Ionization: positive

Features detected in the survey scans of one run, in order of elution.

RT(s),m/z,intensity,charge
923,614.562,3.5e1,-
923,555.548,2.6e1,-
923,226.955,2.5e1,-
923,313.903,2.0e1,-
924,512.511,5.0e1,-
924,658.622,4.2e1,-
924,484.489,3.3e1,-
924,688.660,2.9e1,-
924,561.518,2.9e1,-
924,647.621,2.8e1,-
924,686.655,2.6e1,-
924,533.487,2.4e1,-
924,490.429,2.0e1,-
924,101.964,1.9e1,-
924,717.707,1.0e1,-
924,145.958,5.4e1,-
924,593.572,5.0e1,-
924,563.534,4.4e1,-
924,663.639,2.8e1,-
924,559.506,2.2e1,-
924,702.673,2.1e1,-
924,529.529,1.1e1,-
925,508.478,6.5e1,-
925,616.572,5.3e1,-
925,535.497,3.6e1,-
925,325.266,2.6e1,-
925,632.607,5.8e1,-
925,506.473,4.5e1,-
925,607.601,3.7e1,-
925,609.613,2.6e1,-
925,110.016,2.4e1,-
926,157.080,5.6e1,-
926,468.448,2.9e1,-
926,530.465,2.6e1,-
926,601.535,2.5e1,-
926,700.658,2.5e1,-
926,678.675,3.8e1,-
927,383.275,5.4e1,-
927,597.593,3.4e1,-
927,555.557,3.2e1,-
927,369.287,2.8e1,-
927,680.709,2.2e1,-
927,113.964,1.9e1,-
927,635.615,4.2e1,-
927,480.451,3.4e1,-
927,659.630,2.8e1,-
927,645.592,2.5e1,-
927,244.888,1.4e1,-
928,551.532,5.4e1,-
928,482.464,4.9e1,-
928,146.980,3.6e1,-
928,583.603,3.4e1,-
928,661.635,3.1e1,-
928,226.951,2.7e1,-
928,670.622,2.6e1,-
928,570.490,2.4e1,-
928,493.445,1.3e1,-
928,512.513,5.4e1,-
928,644.603,5.4e1,-
928,603.561,3.5e1,-
928,583.591,2.8e1,-
928,143.069,2.8e1,-
928,478.433,2.4e1,-
928,625.627,2.4e1,-
928,643.596,2.0e1,-
928,501.521,1.1e1,-
928,796.584,9.1e0,-
929,494.468,5.7e1,-
929,662.642,5.2e1,-
929,664.667,4.7e1,-
929,484.477,4.3e1,-
929,593.575,4.3e1,-
929,652.657,3.9e1,-
929,570.585,3.2e1,-
929,449.373,1.2e1,-
930,618.586,6.5e1,-
930,560.504,5.4e1,-
930,532.467,4.1e1,-
930,558.492,3.2e1,-
930,666.675,2.9e1,-
930,495.463,2.7e1,-
930,103.953,2.0e1,-
930,648.627,5.4e1,-
930,684.644,3.0e1,-
930,631.592,2.5e1,-
930,504.459,2.3e1,-
930,476.409,1.4e1,-
931,561.524,3.3e1,-
931,454.436,2.1e1,-
931,537.517,5.1e1,-
931,577.541,4.7e1,-
931,628.581,4.0e1,-
931,555.571,3.4e1,-
931,313.904,2.1e1,-
931,186.147,9.7e0,-
931,113.516,9.1e0,-
932,636.636,6.1e1,-
932,658.614,4.2e1,-
932,511.499,3.9e1,-
932,612.612,3.8e1,-
932,619.595,3.8e1,-
932,484.484,3.5e1,-
932,589.552,3.4e1,-
932,514.533,3.1e1,-
932,504.443,2.9e1,-
932,101.007,2.9e1,-
932,559.488,2.0e1,-
932,500.511,1.9e1,-
932,393.294,1.3e1,-
932,668.714,1.3e1,-
932,452.421,1.2e1,-
932,520.482,6.2e1,-
932,630.591,5.7e1,-
932,525.524,3.6e1,-
932,678.682,3.5e1,-
932,306.894,1.7e1,-
933,535.495,4.2e1,-
933,651.659,4.0e1,-
933,575.530,3.6e1,-
933,795.573,3.2e1,-
933,143.066,2.6e1,-
933,137.962,1.8e1,-
933,596.603,6.3e1,-
933,496.486,6.1e1,-
933,186.978,5.8e1,-
933,794.574,3.7e1,-
933,617.574,3.5e1,-
933,597.599,3.4e1,-
934,539.525,5.0e1,-
934,642.582,4.5e1,-
934,572.512,4.5e1,1
934,686.655,3.6e1,-
934,679.682,3.2e1,-
934,542.562,2.9e1,-
934,567.561,4.6e1,-
934,605.575,4.3e1,-
934,603.557,4.1e1,-
934,584.610,2.9e1,-
934,469.445,1.4e1,-
935,650.648,6.7e1,-
935,616.567,6.5e1,-
935,565.541,5.3e1,-
935,145.954,5.2e1,-
935,661.645,3.2e1,-
935,468.456,3.1e1,-
935,507.469,2.7e1,-
935,668.606,1.7e1,-
935,493.448,1.6e1,-
935,472.485,1.5e1,-
935,664.474,1.1e1,-
935,624.627,5.9e1,-
935,610.606,5.7e1,-
935,532.481,4.7e1,-
935,663.658,2.7e1,-
935,715.679,1.5e1,-
936,646.622,6.2e1,-
936,223.985,5.0e1,-
936,117.962,2.1e1,-
936,137.968,1.3e1,-
936,144.978,6.6e1,-
936,527.530,3.2e1,-
936,559.497,2.3e1,-
936,706.728,2.1e1,-
936,519.470,1.4e1,-
937,660.633,5.7e1,-
937,591.559,4.9e1,-
937,623.614,4.2e1,-
937,674.647,4.2e1,-
937,611.616,3.4e1,-
937,617.410,2.1e1,-
937,732.729,2.0e1,-
937,102.083,1.3e1,-
937,551.533,5.3e1,-
937,539.538,4.4e1,-
937,165.986,2.4e1,-
937,313.236,1.1e1,-
938,642.591,4.4e1,-
938,609.596,4.2e1,-
938,617.575,4.0e1,-
938,492.449,3.5e1,-
938,470.474,3.3e1,-
938,143.068,3.1e1,-
938,383.268,2.5e1,-
938,114.012,1.5e1,-
938,662.651,5.6e1,-
938,558.502,4.4e1,-
938,533.492,3.0e1,-
938,530.458,2.7e1,-
938,639.670,2.3e1,-
939,141.982,6.6e1,-
939,589.541,4.2e1,-
939,652.661,3.8e1,1
939,645.605,2.4e1,-
939,542.552,3.6e1,-
939,545.488,2.6e1,-
939,571.602,9.5e0,-
940,678.673,4.2e1,-
940,563.528,3.7e1,-
940,523.501,3.2e1,-
940,661.635,3.1e1,-
